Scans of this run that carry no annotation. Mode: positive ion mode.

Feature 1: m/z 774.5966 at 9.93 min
strong (>30%): 219.1704 511.3515 512.3555 774.5891
medium (5-30%): 179.1267 203.1403 267.0805 293.1915 294.1862 306.1970 497.3427 555.4304 719.5093 772.5634

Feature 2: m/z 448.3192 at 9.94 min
strong (>30%): 366.2464 448.3250
medium (5-30%): 100.1099 118.9669 211.1145 310.1791 311.1853 349.2151 351.2020 368.2541 420.3056 427.1365 432.2903 434.3045

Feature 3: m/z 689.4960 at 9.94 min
strong (>30%): 577.3720 689.4955
medium (5-30%): 113.0928 129.0719 172.0427 187.0773 199.1507 289.9524 465.2457 465.7896 545.2584 557.4091 576.2714 578.3654

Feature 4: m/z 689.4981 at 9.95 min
strong (>30%): 577.3710 689.4925
medium (5-30%): 465.2399 578.3727
weak (<5%): 271.1034 336.1622 374.2871 405.2475 466.2479 543.3782 579.3893 580.3996 686.1367 687.4783

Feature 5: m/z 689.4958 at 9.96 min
strong (>30%): 577.3712 689.4984
medium (5-30%): 465.2433 578.3641
weak (<5%): 167.9910 254.0857 257.0348 328.1319 453.2418 466.2537 516.4503 587.4717 650.9642 686.4420

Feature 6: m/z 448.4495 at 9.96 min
strong (>30%): 448.4525
medium (5-30%): 100.0750 111.0779 135.1163 156.1325 170.1528 181.1516 207.2037 219.2065 240.2298 310.1663 350.2025 366.2403 407.2915

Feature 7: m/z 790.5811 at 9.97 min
strong (>30%): 787.5884 790.5776
medium (5-30%): 594.3954 618.4387 619.4127 674.4521 675.4583 678.4547 786.5886 787.0588 788.6356
weak (<5%): 219.1017 348.1706 788.5695

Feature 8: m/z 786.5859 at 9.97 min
strong (>30%): 786.5790
medium (5-30%): 674.4547 675.4649 784.5642
weak (<5%): 124.0870 185.0095 291.1400 348.1858 351.3779 376.1789 465.2449 549.3657 741.5031 784.4918

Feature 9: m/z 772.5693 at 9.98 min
strong (>30%): 335.2123 391.2793 772.5599
medium (5-30%): 193.0823 194.1238 207.1309 284.0744 347.6547 350.1906 392.2820 511.3470 512.3557 519.3546 660.4354

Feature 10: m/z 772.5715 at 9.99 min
strong (>30%): 391.2741 772.5657
medium (5-30%): 166.0913 207.1286 293.1704 335.2142 336.2149 349.2262 374.8799 392.2895 519.3589 520.3760 575.4225 770.5206

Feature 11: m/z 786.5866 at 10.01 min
strong (>30%): 786.5856
medium (5-30%): 674.4691 675.4588 784.5646
weak (<5%): 317.1449 327.2817 402.1721 432.1957 549.3602 563.2268 672.4459 676.4640 743.5154 784.1513

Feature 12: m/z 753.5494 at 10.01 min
strong (>30%): 753.5508
medium (5-30%): 239.0533 278.1408 312.1852 483.2915 489.3464 511.3279 512.3217 691.5091 692.5411
weak (<5%): 197.0752 223.1945 249.1482 323.1302

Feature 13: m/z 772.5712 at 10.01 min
strong (>30%): 335.2208 391.2823 772.5770
medium (5-30%): 111.0366 166.0956 207.1299 222.1570 235.1268 283.0725 312.0917 336.2270 405.3237 450.1979 468.0941

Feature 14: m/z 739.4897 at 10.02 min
strong (>30%): 739.4911
weak (<5%): 140.0954 170.9697 233.1236 257.2269 296.0251 391.2636 409.2672 412.2148 413.2138 577.4302 735.5576 736.4349 736.5895

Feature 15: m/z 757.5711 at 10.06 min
strong (>30%): 757.5679
medium (5-30%): 515.3005 515.3817 645.4441 755.5261
weak (<5%): 191.1413 237.1875 316.1165 320.1065 509.7999 517.3654 646.4507 691.5089 755.4371

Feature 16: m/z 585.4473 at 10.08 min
strong (>30%): 585.4469
medium (5-30%): 117.9834 175.0676 189.1621 215.1681 299.1688 362.3452 401.2791 529.3942 541.4233 542.4313 558.0111 583.2628 583.4345

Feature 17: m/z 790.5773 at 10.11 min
strong (>30%): 790.5828
medium (5-30%): 548.4005 563.3308 678.4567 679.4540 733.5292 786.5873 787.5876 788.5427 788.5956
weak (<5%): 200.9558 368.2109 577.3526 618.4305

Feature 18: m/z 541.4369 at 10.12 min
strong (>30%): 261.1172 401.2758
medium (5-30%): 97.0952 167.9929 175.0128 191.1426 207.0422 275.2704 371.2119 389.9917 402.2733 515.5981 530.2134 538.2415

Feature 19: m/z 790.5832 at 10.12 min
strong (>30%): 790.5742
medium (5-30%): 214.9368 225.1142 255.1557 295.1975 297.0923 305.1512 420.2808 678.4618 679.4611 786.5240 786.5717 787.5886 787.6353

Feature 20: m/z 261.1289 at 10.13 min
strong (>30%): 261.1324
medium (5-30%): 133.9728 139.1847 169.0852 174.8628 176.0925 184.1037 189.0974 222.1589 228.0613 228.8918 232.8539 256.9524

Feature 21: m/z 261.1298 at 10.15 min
strong (>30%): 261.1314
medium (5-30%): 142.9747 173.0953 175.0240 175.0921 184.1002 189.0883 200.0742 203.0492 219.0843 258.2034
weak (<5%): 167.0744 201.8682 206.1100

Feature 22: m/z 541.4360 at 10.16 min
strong (>30%): 261.1172 401.2751 541.4359
medium (5-30%): 115.9579 118.9798 120.9631 149.0934 167.9645 235.1237 267.0905 351.9762 381.7716 402.2767 539.4359

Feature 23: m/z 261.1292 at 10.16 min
strong (>30%): 261.1301
medium (5-30%): 122.0548 161.0951 178.0745 184.0912 184.9904 202.8651 215.1030 216.8481 232.1691
weak (<5%): 110.0819 235.8999

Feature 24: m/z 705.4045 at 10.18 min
strong (>30%): 705.4067
medium (5-30%): 190.1231 245.1200 276.1577 286.1410 304.1512 305.1561 322.1649 350.1612 434.2891 435.2959 462.2867 703.5093
weak (<5%): 287.1434

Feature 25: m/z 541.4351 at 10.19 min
strong (>30%): 261.1215 401.2790 541.4282
medium (5-30%): 116.9714 132.0737 166.0144 167.9920 206.1682 261.0798 283.2867 296.0044 402.2770 538.8417 539.4147

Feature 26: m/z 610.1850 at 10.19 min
strong (>30%): 221.0813 239.0893 266.9957 281.0491 285.0081 355.0675 356.0668
medium (5-30%): 147.0616 149.0442 267.9986 299.0586 344.9755 357.0670 400.9837

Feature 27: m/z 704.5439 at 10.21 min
strong (>30%): 190.1210 245.1181 286.1415 304.1527 305.1574 322.1629 350.1599 434.2877 462.2857
medium (5-30%): 276.1601 287.1453 323.1719 435.2894 592.4195

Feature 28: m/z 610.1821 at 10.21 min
strong (>30%): 149.0427 167.0522 239.0924 281.0481 355.0710 400.9835
medium (5-30%): 221.0793 231.0763 266.9982 268.9973 285.0046 299.0617 355.0315 357.0743

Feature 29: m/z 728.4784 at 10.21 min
strong (>30%): 557.2911 579.3575 683.4202 684.4141
medium (5-30%): 237.0975 328.0766 353.0954 453.2245 479.2354 479.2639 505.3310 580.3550 605.3745 685.4290

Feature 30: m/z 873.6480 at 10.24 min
strong (>30%): 873.6445
medium (5-30%): 109.1014 173.0762 181.0354 188.1055 266.9170 320.2375 689.2888 871.6193 872.1371
weak (<5%): 170.9647 265.0975 454.1391 635.0016

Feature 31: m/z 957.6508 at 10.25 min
strong (>30%): 957.6652
medium (5-30%): 170.9643 243.2320 248.1334 369.6765 432.1979 645.3528 683.4930 715.4173 748.2804 879.1228 955.0120
weak (<5%): 833.8545 846.5614

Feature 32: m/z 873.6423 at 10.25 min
strong (>30%): 873.6412
medium (5-30%): 195.0887 225.0936 355.3031 366.1366 515.9653 563.4661 598.5704 618.9069 703.5869 732.4239 741.4306 855.7221 871.6317

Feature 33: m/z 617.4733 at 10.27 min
strong (>30%): 540.0016 617.4786
medium (5-30%): 101.0688 132.0963 149.1350 155.9857 228.8396 311.0038 319.0529 393.9701 395.1138 420.7181 558.0171 615.5928

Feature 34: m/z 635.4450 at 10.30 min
strong (>30%): 133.9687 244.1380 298.9215 343.0096 354.0778 375.2332 389.3023 430.2726 488.3908 563.3619 578.3701 582.4123 591.0741 632.5449

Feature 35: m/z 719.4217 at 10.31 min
strong (>30%): 719.4156
medium (5-30%): 152.1089 175.0376 217.1054 319.0020 367.2540 379.2034 448.3095 463.0657 576.9921 593.9821 603.5360 652.4214 717.7000

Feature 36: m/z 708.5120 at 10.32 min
strong (>30%): 495.2689 551.3293 607.3948 663.4532
medium (5-30%): 439.2074 440.2078 496.2723 551.2606 552.3398 608.3950 609.4116 664.4561 705.4156 706.4239

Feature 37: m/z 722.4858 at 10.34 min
strong (>30%): 685.4330
medium (5-30%): 495.2636 496.2671 551.3269 552.3315 607.3890 608.3954 663.4530 686.4306
weak (<5%): 439.2017 553.3400 664.4533 719.4177 720.4205

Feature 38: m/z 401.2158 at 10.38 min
strong (>30%): 352.6769
medium (5-30%): 115.9690 159.9703 192.9868 248.9689 264.0190 278.0833 278.9637 280.0772 288.9662 344.6664 353.1823 353.6730 354.1876

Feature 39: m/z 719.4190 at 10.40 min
strong (>30%): 495.2663 551.3281 607.3842 719.4238
medium (5-30%): 95.0811 204.0283 439.1975 496.2691 552.3088 552.3422 608.3983 663.4489 685.5952 717.5865

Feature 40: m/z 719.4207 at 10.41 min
strong (>30%): 495.2657 551.3301 719.4128
medium (5-30%): 272.0667 298.1149 309.1134 439.1997 470.2105 552.3230 607.3864 608.3946 663.4429 663.4914 717.4333

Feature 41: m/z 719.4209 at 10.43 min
strong (>30%): 719.4237
medium (5-30%): 151.1525 203.1236 402.2492 406.3438 439.2020 495.2700 551.3300 607.4008 663.4544 664.4587 672.8778 716.1840 717.1595

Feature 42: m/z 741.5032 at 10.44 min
strong (>30%): 741.5046
medium (5-30%): 156.0720 167.9945 685.4230 739.4778
weak (<5%): 401.0008 444.9945 453.2199 571.3130 609.2721 617.5166 686.1570 737.5318 738.8264

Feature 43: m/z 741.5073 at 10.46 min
strong (>30%): 741.5098
weak (<5%): 167.0551 170.0974 173.1548 191.0611 221.0410 252.1440 457.0351 472.1637 597.3627 685.4760 686.4269 697.4591 739.1557

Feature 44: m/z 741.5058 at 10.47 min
strong (>30%): 741.5043
medium (5-30%): 685.3960
weak (<5%): 167.9894 203.9869 263.2634 370.2441 440.1130 549.0024 596.3784 631.4311 669.3767 697.4227 738.8414 739.3398

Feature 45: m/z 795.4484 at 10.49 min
strong (>30%): 795.4551
medium (5-30%): 130.1538 135.0903 341.1935 381.1947 450.3176 528.9943 556.8384 559.5172 560.5118 661.1002 681.3696 751.2856 793.4506

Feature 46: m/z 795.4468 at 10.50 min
strong (>30%): 795.4526
medium (5-30%): 495.2583 793.5132
weak (<5%): 216.9089 221.1606 243.8856 261.0254 305.0228 423.1226 561.0159 592.2788 663.4477 751.0348 791.6072

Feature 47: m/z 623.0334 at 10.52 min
strong (>30%): 477.9919 540.0056 623.0307
medium (5-30%): 289.9439 290.9268 331.9541 393.9726 413.9755 415.9734 455.9892 475.9959 476.0448 541.0056 558.0209

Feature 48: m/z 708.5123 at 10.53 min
strong (>30%): 439.1919 495.2633 551.3246 552.3355 607.3862 663.4467
medium (5-30%): 118.0765 240.1452 400.1096 428.3089 496.2695 541.4131 608.3939 664.4533

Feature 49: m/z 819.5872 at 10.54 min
strong (>30%): 817.5916 819.5819
medium (5-30%): 184.8994 185.1253 353.2119 378.9942 513.4850 685.4330 695.4013 705.4628 749.4755 817.1777 817.5267 817.9896

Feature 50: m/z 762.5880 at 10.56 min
strong (>30%): 606.4813 650.4607 762.5967
medium (5-30%): 195.0618 237.1683 273.1925 363.1296 382.2058 457.0414 497.4177 538.3260 625.5323 693.2523 759.5385

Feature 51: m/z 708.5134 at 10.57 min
strong (>30%): 495.2586 496.2670 551.3204 607.3907 608.3970 663.4566
medium (5-30%): 139.0334 287.0838 383.1338 496.2254 552.3280 584.5139 664.4506 669.0641

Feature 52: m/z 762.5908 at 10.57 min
strong (>30%): 101.0714 762.5797
medium (5-30%): 194.9980 260.1375 336.2068 336.9651 421.2913 532.1784 604.4648 606.4671 607.4804 650.4515 651.4720 759.5959

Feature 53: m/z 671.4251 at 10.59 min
strong (>30%): 671.4200
medium (5-30%): 163.0235 230.9851 265.2032 306.9444 348.9649 369.0092 422.3883 490.9457 501.2996 549.0021 600.9905 612.4370 647.4269

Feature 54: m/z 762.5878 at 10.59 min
strong (>30%): 627.4443 762.5789
medium (5-30%): 175.0096 189.1282 233.1522 287.1700 288.1248 324.1423 330.2476 417.0372 423.1157 606.4680 650.4670 760.5900

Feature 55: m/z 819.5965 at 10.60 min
strong (>30%): 819.5931
medium (5-30%): 289.2320 421.1508 462.2927 544.2704 619.3601 700.5813 707.4789 817.5599 817.6169
weak (<5%): 389.3015 447.7655 580.5352 593.3176

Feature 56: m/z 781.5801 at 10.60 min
strong (>30%): 109.0981 184.0807 215.0995 225.2058 227.0402 299.2577 327.2568 328.3013 483.2913 489.2710 539.3429 540.3336 579.3600 614.9915

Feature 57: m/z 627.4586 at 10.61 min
strong (>30%): 287.1958 288.1995 315.2269 627.4576
medium (5-30%): 115.0715 124.1123 205.9951 287.1602 341.0386 357.1940 363.2587 385.2270 386.2314 624.5222

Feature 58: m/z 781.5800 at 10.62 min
strong (>30%): 781.5742
medium (5-30%): 191.1750 234.0711 311.0409 335.2528 367.1723 374.0110 421.1327 483.2853 539.3565 603.5366 719.5377 736.5865 779.5225

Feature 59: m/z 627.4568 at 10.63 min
strong (>30%): 287.1938 315.2215 627.4520
medium (5-30%): 249.1109 288.1907 335.2073 336.2569 350.1575 351.2184 357.1586 385.2241 489.3076 540.0014 559.5158

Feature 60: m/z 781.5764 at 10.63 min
strong (>30%): 204.0271 211.0594 258.9555 263.1306 295.1697 342.7737 393.1527 432.0079 484.2962 539.3733 613.3929 627.4459 672.4722 741.7559

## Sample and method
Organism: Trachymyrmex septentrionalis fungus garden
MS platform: maXis
Study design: Fungus gardens of the ant Trachymyrmex septentrionalis were extracted and profiled by LC-MS/MS for metabolomics. Samples are numbered fungus garden extracts with no explicit treatment groups, alongside methanol blanks and standard mixes.
Sample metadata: method: C18 UHPLC, maXis Q-TOF ESI; extract: DCM:MeOH 2:1; material: fungus garden
Study: 20180213 NSF FGA metadata MassIVE
